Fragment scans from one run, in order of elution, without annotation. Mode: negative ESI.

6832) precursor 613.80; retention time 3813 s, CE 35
**tall (>40%)** 567.7344; 569.1769; 595.5644; 604.9373
**medium (10-40%)** 353.1669; 385.3210; 483.4521; 484.8134; 509.1048; 517.0399; 529.1797; 535.6937; 538.9625; 567.0689; 577.1395
**short (<10%)** 282.0579; 391.0806; 426.2659; 435.0476; 455.3406; 578.2087

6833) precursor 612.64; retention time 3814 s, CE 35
**tall (>40%)** 409.0859; 515.8466; 566.9741; 568.2186; 569.1057; 577.0584; 593.7849; 594.6003
**medium (10-40%)** 269.0296; 327.0836; 345.7311; 426.2025; 460.2119; 476.5372; 507.0942; 517.5283; 551.9261; 554.1324; 565.8030; 570.6110; 576.2579; 597.0562

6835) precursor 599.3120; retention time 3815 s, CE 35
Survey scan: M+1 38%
**tall (>40%)** 283.3171; 315.1570
**medium (10-40%)** 241.0609; 419.2920; 503.7911; 553.1470
**short (<10%)** 284.0280; 305.8126; 437.4896; 471.2707; 531.2811; 555.1411; 556.0742; 563.3909; 564.0948; 567.2322; 581.3790

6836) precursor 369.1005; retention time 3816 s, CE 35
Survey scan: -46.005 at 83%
**tall (>40%)** 323.1961
**medium (10-40%)** 351.3317
**short (<10%)** 333.2487

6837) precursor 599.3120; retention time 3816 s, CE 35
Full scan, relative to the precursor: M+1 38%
**tall (>40%)** 419.3764
**medium (10-40%)** 241.0133; 315.3076; 331.9327; 334.1956; 420.3992; 540.1215; 564.1439; 577.7031; 582.1841
**short (<10%)** 242.0113; 299.7878; 467.0446; 504.2773; 536.0101; 542.2239; 545.9612; 554.3350; 565.3840; 585.2044

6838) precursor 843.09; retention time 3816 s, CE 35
**tall (>40%)** 267.3307; 755.4346; 770.8969; 825.1796
**medium (10-40%)** 441.0544; 552.9200; 720.1767; 732.9215; 806.6694

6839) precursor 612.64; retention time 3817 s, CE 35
**tall (>40%)** 423.9601; 594.1201
**medium (10-40%)** 284.9207; 454.2374; 505.0888; 511.2805; 528.1212; 566.0693; 566.9998; 583.3525; 591.2620; 603.5637
**short (<10%)** 281.9448; 306.3134; 457.1555; 491.9267; 529.5406; 573.0461; 573.8250; 594.8239

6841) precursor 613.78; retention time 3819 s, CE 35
**tall (>40%)** 455.3970; 460.2444; 484.0379; 517.3309; 525.4315; 545.4050; 555.2943; 567.2335; 569.7642; 576.8345; 594.7523; 596.4180
**medium (10-40%)** 283.0452; 315.8484; 432.2343; 462.9993; 475.1605; 568.3091; 598.1998; 604.6492

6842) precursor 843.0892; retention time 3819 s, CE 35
**tall (>40%)** 524.8610; 754.3076; 784.5855; 806.4329; 811.4156; 824.3079
**medium (10-40%)** 259.1545; 586.0707; 728.7371; 756.1589; 798.5357; 805.7933
**short (<10%)** 596.4046

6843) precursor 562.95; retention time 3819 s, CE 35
**tall (>40%)** 516.3614; 524.0806; 526.9273; 544.8486
**medium (10-40%)** 223.0789; 246.1720; 305.0161; 362.9129; 398.3815; 400.1762; 411.0201; 448.2010; 449.2490; 454.8300; 466.0482; 489.0816; 490.1085; 500.9575; 502.3841; 517.3363; 532.0281; 554.9359

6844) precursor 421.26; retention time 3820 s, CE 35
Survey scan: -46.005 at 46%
**tall (>40%)** 357.3197; 375.1725; 386.1820; 403.0760
**medium (10-40%)** 204.8687; 341.2020; 347.2722; 352.8243; 361.4476; 377.6864; 403.9922
**short (<10%)** 163.1337; 215.1736; 238.7276; 241.2004; 321.2484; 339.2229; 340.3350; 371.2484; 383.2715; 384.2900; 412.0526

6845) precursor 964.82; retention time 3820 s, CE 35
**tall (>40%)** 798.4782; 852.6951; 873.2047; 906.6229; 916.6974; 921.3222
**medium (10-40%)** 557.6510; 768.9637; 907.5579; 929.5283

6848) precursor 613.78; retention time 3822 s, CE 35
**tall (>40%)** 383.3014; 539.2984; 567.0412; 595.1014
**medium (10-40%)** 306.2397; 430.3247; 467.1076; 508.1711; 513.9279; 515.5379; 517.0955; 553.8339; 555.4549; 568.0103; 569.2172; 569.8889; 596.0590; 598.7361
**short (<10%)** 282.1160; 330.3335; 480.0242; 578.3876

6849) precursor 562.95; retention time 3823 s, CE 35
**tall (>40%)** 378.8948; 457.0591; 490.7397; 492.8253; 516.5696; 518.5619; 527.1313; 545.4141
**medium (10-40%)** 252.2597; 256.8562; 279.0788; 385.1769; 391.2753; 426.9006; 453.0980; 462.1719; 466.4779; 467.3127; 491.4447; 524.4609; 534.3757

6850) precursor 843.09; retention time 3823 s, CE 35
**tall (>40%)** 514.0800; 616.8350; 676.7686; 804.1906; 821.6631; 824.5847
**medium (10-40%)** 735.4340; 775.4402; 783.0424; 788.2245; 796.7874; 814.9526

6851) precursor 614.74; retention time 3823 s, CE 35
**tall (>40%)** 570.2276; 576.1093; 596.1187
**medium (10-40%)** 291.0958; 340.9877; 426.7635; 538.3039; 541.0989; 546.0411; 555.1636; 570.9255; 572.9991; 582.8336; 591.5969
**short (<10%)** 548.2534; 558.9241; 567.9797; 597.3300

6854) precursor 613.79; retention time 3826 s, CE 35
**tall (>40%)** 511.0685; 595.4296
**medium (10-40%)** 270.8086; 466.1685; 517.4222; 518.3380; 520.9591; 522.6644; 539.2947; 556.4079; 559.0242; 567.1000; 567.9848; 580.9691
**short (<10%)** 321.9089; 458.1945; 530.2587; 552.3519

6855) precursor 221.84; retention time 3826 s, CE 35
**tall (>40%)** 203.8387
**medium (10-40%)** 178.0515; 204.8299
**short (<10%)** 107.0274; 130.8624; 135.0858; 153.1004; 161.0449; 162.0200; 165.0205; 166.1233; 172.9404; 175.8196; 181.1429; 183.9957; 186.9615; 192.1250

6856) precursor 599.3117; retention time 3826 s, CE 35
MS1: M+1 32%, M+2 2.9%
**tall (>40%)** 241.1323; 315.1432
**medium (10-40%)** 242.2162; 419.2998; 420.4967; 489.2068; 504.2386; 507.0552; 542.8552; 554.2541; 564.0778; 581.9113
**short (<10%)** 177.8671; 207.0497; 250.0085; 438.4484; 459.1895; 512.0762; 538.6767; 560.9318; 561.9786; 583.0598

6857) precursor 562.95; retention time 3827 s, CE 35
**tall (>40%)** 517.0163; 527.2549
**medium (10-40%)** 196.9545; 296.0181; 357.0902; 360.8162; 399.2462; 478.9461; 484.3486; 487.4614; 489.5928; 516.1243; 526.3760; 542.8929; 545.3969; 557.2999
**short (<10%)** 166.9572; 236.1693; 247.0466; 314.9323; 467.9598; 499.1508

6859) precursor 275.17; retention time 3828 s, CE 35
**tall (>40%)** 257.1510
**short (<10%)** 259.1451

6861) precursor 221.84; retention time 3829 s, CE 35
**tall (>40%)** 203.9141
**medium (10-40%)** 163.9348; 176.9281; 193.1697
**short (<10%)** 109.0342; 112.9122; 128.9066; 130.9402; 131.9455; 133.1349; 137.1189; 161.0557; 162.9397; 178.2124; 191.1136; 204.9287; 205.8632

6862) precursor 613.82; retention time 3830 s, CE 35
**tall (>40%)** 529.7625; 539.3080; 567.7501; 578.1890; 596.1474
**medium (10-40%)** 286.8926; 397.4630; 399.2330; 484.4598; 489.8452; 497.5338; 507.4195; 546.0372; 565.7313; 569.2707; 575.0850; 576.6754; 594.8264; 596.8985; 599.7403
**short (<10%)** 563.8306

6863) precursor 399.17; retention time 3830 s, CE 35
**tall (>40%)** 171.1358; 364.2328
**medium (10-40%)** 152.9746; 227.0658; 307.1401; 352.9834; 357.0631; 362.9257; 381.1432
**short (<10%)** 155.0584; 255.0732; 305.3159; 315.2197; 337.3257; 353.7312; 367.0722; 374.9191

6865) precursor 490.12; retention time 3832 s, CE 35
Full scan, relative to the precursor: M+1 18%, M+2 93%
**tall (>40%)** 454.2245
**short (<10%)** 443.9806; 445.8076

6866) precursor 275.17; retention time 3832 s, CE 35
**tall (>40%)** 257.1722

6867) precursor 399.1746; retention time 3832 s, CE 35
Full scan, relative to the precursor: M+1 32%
**tall (>40%)** 171.1568
**medium (10-40%)** 152.9200; 226.9850; 363.0852; 364.2213; 381.2324
**short (<10%)** 307.0476; 325.1130; 353.2244; 354.9530

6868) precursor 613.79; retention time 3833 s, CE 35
**tall (>40%)** 512.6644; 605.4804
**medium (10-40%)** 180.0859; 243.8236; 353.9284; 398.2388; 410.2010; 411.8149; 434.2941; 467.8627; 484.2252; 503.9858; 517.3398; 528.5828; 529.7880; 566.1564; 567.4728; 569.5400; 578.0405; 586.9144; 595.4849; 599.6674

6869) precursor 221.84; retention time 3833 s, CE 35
**tall (>40%)** 203.9142
**medium (10-40%)** 131.1252
**short (<10%)** 84.9289; 89.0869; 116.0059; 143.0730; 155.0368; 161.1837; 165.0151; 174.9898; 178.1010; 178.8839; 193.0339; 204.9694

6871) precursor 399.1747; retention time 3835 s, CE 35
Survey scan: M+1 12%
**tall (>40%)** 171.0840
**medium (10-40%)** 153.0228; 227.0974
**short (<10%)** 245.0293; 307.1364; 353.2367; 361.3593; 364.2933; 380.8669

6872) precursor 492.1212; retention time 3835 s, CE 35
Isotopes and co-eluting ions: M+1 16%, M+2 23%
**tall (>40%)** 456.1899
**medium (10-40%)** 454.2213
**short (<10%)** 445.4097; 455.3513; 473.4523

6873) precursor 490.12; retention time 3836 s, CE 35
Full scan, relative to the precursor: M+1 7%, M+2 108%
**tall (>40%)** 454.1843
**short (<10%)** 452.3609

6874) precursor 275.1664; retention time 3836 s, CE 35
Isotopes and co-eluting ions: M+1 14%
**tall (>40%)** 257.2253
**short (<10%)** 259.0793

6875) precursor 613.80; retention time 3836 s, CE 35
**tall (>40%)** 529.1596; 554.6707; 567.4081; 569.4619; 577.2256; 594.9935; 595.9656
**medium (10-40%)** 308.2482; 384.2555; 455.3586; 517.1026; 541.5968; 585.2701
**short (<10%)** 185.1513; 447.3376; 518.1539; 552.8536; 558.2342; 613.8071

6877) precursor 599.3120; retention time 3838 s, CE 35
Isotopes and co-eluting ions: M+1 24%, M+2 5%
**tall (>40%)** 241.0719; 283.3375; 315.1585; 419.2300
**short (<10%)** 425.0150; 503.4419; 552.9770; 563.4827; 564.3909; 581.1940

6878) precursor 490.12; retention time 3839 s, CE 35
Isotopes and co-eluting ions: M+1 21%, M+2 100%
**tall (>40%)** 454.2212
**short (<10%)** 472.3315

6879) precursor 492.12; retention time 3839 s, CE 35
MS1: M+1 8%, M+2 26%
**tall (>40%)** 454.3099; 456.2387
**medium (10-40%)** 445.4198; 455.2339
**short (<10%)** 446.2794; 457.3122; 474.3248

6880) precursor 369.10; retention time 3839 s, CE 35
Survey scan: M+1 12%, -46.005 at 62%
**tall (>40%)** 323.0901
**medium (10-40%)** 351.0832
**short (<10%)** 333.1443

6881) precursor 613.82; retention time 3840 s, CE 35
**tall (>40%)** 553.5378; 569.4066; 570.2325; 578.1980; 595.1137; 596.1036
**medium (10-40%)** 355.4210; 404.8547; 409.0647; 412.3620; 433.3311; 459.7881; 509.2918; 514.9926; 556.5239; 567.3659; 576.3907; 577.2552; 581.5563; 584.0905; 599.0637
**short (<10%)** 411.0807

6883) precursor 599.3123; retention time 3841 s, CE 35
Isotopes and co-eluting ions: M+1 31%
**tall (>40%)** 283.2579; 419.3520
**medium (10-40%)** 241.1935; 315.2172; 553.0529
**short (<10%)** 283.8715; 373.2437; 410.1459; 413.2930; 536.6752; 544.2369; 568.9362; 576.8455; 581.1660; 583.9963

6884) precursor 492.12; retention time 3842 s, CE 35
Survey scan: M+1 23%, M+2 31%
**tall (>40%)** 454.1807; 456.3248
**medium (10-40%)** 445.2412; 455.3915
**short (<10%)** 446.2129; 447.2181

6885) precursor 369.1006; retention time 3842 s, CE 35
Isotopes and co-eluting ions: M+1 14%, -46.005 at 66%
**tall (>40%)** 323.1246
**medium (10-40%)** 351.3013
**short (<10%)** 325.2711; 350.3500; 352.3078

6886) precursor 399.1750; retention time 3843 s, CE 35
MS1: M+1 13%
**tall (>40%)** 364.1950
**medium (10-40%)** 152.9635; 171.0279; 172.1207; 227.1329; 308.1550
**short (<10%)** 245.1104; 299.2657; 312.0551; 362.2414

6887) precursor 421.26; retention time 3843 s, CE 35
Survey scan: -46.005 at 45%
**tall (>40%)** 386.2843
**medium (10-40%)** 223.2162; 330.7859; 350.1321; 357.2854; 361.1841; 377.1732; 383.4244; 385.0347; 403.0081
**short (<10%)** 137.0417; 248.8781; 302.0082; 305.3622; 321.1264; 325.2149; 337.2837; 339.3438; 346.7996; 378.1719; 404.0400; 412.4128

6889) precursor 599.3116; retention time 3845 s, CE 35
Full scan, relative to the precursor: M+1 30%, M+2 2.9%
**tall (>40%)** 241.1371; 283.2931; 419.2651
**medium (10-40%)** 315.0714; 553.1188; 581.6281
**short (<10%)** 223.2602; 239.9683; 282.2090; 333.0181; 420.3444; 437.2858; 507.6720; 509.3716; 551.2193; 561.1040; 562.4520; 563.7715; 582.5246

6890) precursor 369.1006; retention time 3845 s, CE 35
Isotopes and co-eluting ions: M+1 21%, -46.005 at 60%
**tall (>40%)** 323.1812
**medium (10-40%)** 351.2282
**short (<10%)** 350.2371

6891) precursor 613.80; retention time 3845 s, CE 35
**tall (>40%)** 259.1158; 302.3377; 475.0369; 480.9238; 578.1429; 583.9401; 596.0926
**medium (10-40%)** 241.0376; 295.1113; 306.1555; 337.2771; 367.1604; 370.8704; 453.1193; 467.3459; 479.3816; 543.3104; 545.1130; 551.4536; 567.7111; 595.3244; 596.7140

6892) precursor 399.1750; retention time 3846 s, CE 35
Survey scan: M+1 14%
**tall (>40%)** 364.1491
**medium (10-40%)** 152.8586; 171.1055; 172.0401; 227.0614; 228.1105; 381.8989
**short (<10%)** 153.9459; 308.2432; 354.0927; 358.1165; 365.0140

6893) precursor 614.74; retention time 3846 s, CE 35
**tall (>40%)** 367.1739; 485.4107; 499.3464; 568.4543; 569.1609
**medium (10-40%)** 267.9697; 299.0150; 324.8696; 326.7361; 358.8104; 360.4123; 462.3677; 512.2303; 518.2088; 541.2632; 542.9372; 555.4881; 567.7897; 570.2756; 577.9656; 586.3643; 597.0042

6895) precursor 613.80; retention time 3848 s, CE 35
**tall (>40%)** 319.0821; 499.2728; 527.2401; 539.5129; 567.5663; 578.3469; 590.3391; 595.4952
**medium (10-40%)** 211.0808; 270.9673; 313.3210; 347.0987; 372.1533; 421.0077; 517.1569; 528.0300; 546.3541; 569.2011; 580.7756; 583.6126

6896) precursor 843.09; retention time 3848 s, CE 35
**tall (>40%)** 713.4436; 739.7906; 827.9195
**medium (10-40%)** 404.3193; 498.3145; 545.4054; 710.9725; 758.3622; 771.6984; 796.4877; 799.6414; 819.6730
**short (<10%)** 640.0301; 782.0406

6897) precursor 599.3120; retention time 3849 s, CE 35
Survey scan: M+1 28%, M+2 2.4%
**tall (>40%)** 241.0482; 283.2369; 284.2160; 315.0211
**medium (10-40%)** 316.2237; 420.3563; 554.9319; 559.3214; 564.1649; 582.4836
**short (<10%)** 212.9908; 223.0894; 307.1681; 468.1417; 483.9736; 508.8604; 526.3917; 528.0115; 537.1758; 553.8411; 574.7991; 581.4547

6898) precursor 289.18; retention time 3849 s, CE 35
**tall (>40%)** 271.2374

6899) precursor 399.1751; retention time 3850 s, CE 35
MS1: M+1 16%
**tall (>40%)** 364.1463
**medium (10-40%)** 152.9561; 171.0065; 172.0592; 228.1615; 365.0511
**short (<10%)** 227.1569; 308.0029; 308.9254; 319.8713; 357.1900; 367.1081; 370.4215; 381.8397

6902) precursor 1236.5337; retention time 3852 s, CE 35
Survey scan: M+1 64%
**tall (>40%)** 929.6309; 1192.6045
**medium (10-40%)** 613.2885; 1070.7307
**short (<10%)** 533.1316; 551.2205; 676.7963; 716.1308

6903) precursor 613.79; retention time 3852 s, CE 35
**tall (>40%)** 517.4149; 555.5930; 559.6686; 594.5541; 595.3636; 596.0709; 599.2866
**medium (10-40%)** 313.0021; 345.0088; 411.4385; 419.2953; 425.2527; 530.2737; 540.5391; 546.3709; 549.2911; 567.2955; 576.0883; 576.9111; 578.2111
**short (<10%)** 343.8073

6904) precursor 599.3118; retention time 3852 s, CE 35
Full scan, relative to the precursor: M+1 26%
**tall (>40%)** 241.1547; 283.3180; 315.0749; 419.3514
**medium (10-40%)** 284.3547; 420.2128; 508.3193; 555.9813; 559.5256; 581.6407; 582.9948
**short (<10%)** 177.8495; 210.0544; 224.0551; 474.4583; 479.4282; 516.0801; 539.6522; 554.8369; 557.4868; 582.3865; 584.9777

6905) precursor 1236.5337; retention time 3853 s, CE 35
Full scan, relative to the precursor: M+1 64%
**tall (>40%)** 613.1935; 929.4741
**medium (10-40%)** 614.2480; 930.5784; 1187.0770; 1192.4714
**short (<10%)** 1098.6346

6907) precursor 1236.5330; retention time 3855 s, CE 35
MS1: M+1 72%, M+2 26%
**tall (>40%)** 929.3152
**medium (10-40%)** 569.1707; 613.2705
**short (<10%)** 595.3073; 1126.6580; 1134.2035; 1138.5443; 1142.1293; 1189.6748; 1192.4731; 1215.9554

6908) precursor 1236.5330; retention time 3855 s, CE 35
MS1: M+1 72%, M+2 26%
**tall (>40%)** 929.4515
**medium (10-40%)** 613.1595; 930.3843; 1192.5848; 1198.8939
**short (<10%)** 543.5547; 569.1664; 570.0342; 613.7659; 1183.1267; 1218.2308

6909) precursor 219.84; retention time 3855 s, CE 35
**tall (>40%)** 201.9461
**medium (10-40%)** 201.1918
**short (<10%)** 148.0484; 149.1319; 175.1033; 184.1042; 184.9407

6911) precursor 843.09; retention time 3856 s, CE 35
**tall (>40%)** 267.1017; 789.8244; 796.5018; 825.3280
**medium (10-40%)** 585.2011; 642.3588; 682.1735; 729.1236; 776.8037; 797.8599; 804.5490

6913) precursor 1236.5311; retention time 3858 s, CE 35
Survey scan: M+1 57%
**tall (>40%)** 929.4899
**medium (10-40%)** 613.1366; 1174.3713; 1192.1644
**short (<10%)** 542.9554; 569.3946; 947.3090; 1079.2228; 1192.9294; 1217.7527

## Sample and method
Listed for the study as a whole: food metagenome, blank sample
Instrument: LTQ-FT (Thermo Fisher Scientific)
This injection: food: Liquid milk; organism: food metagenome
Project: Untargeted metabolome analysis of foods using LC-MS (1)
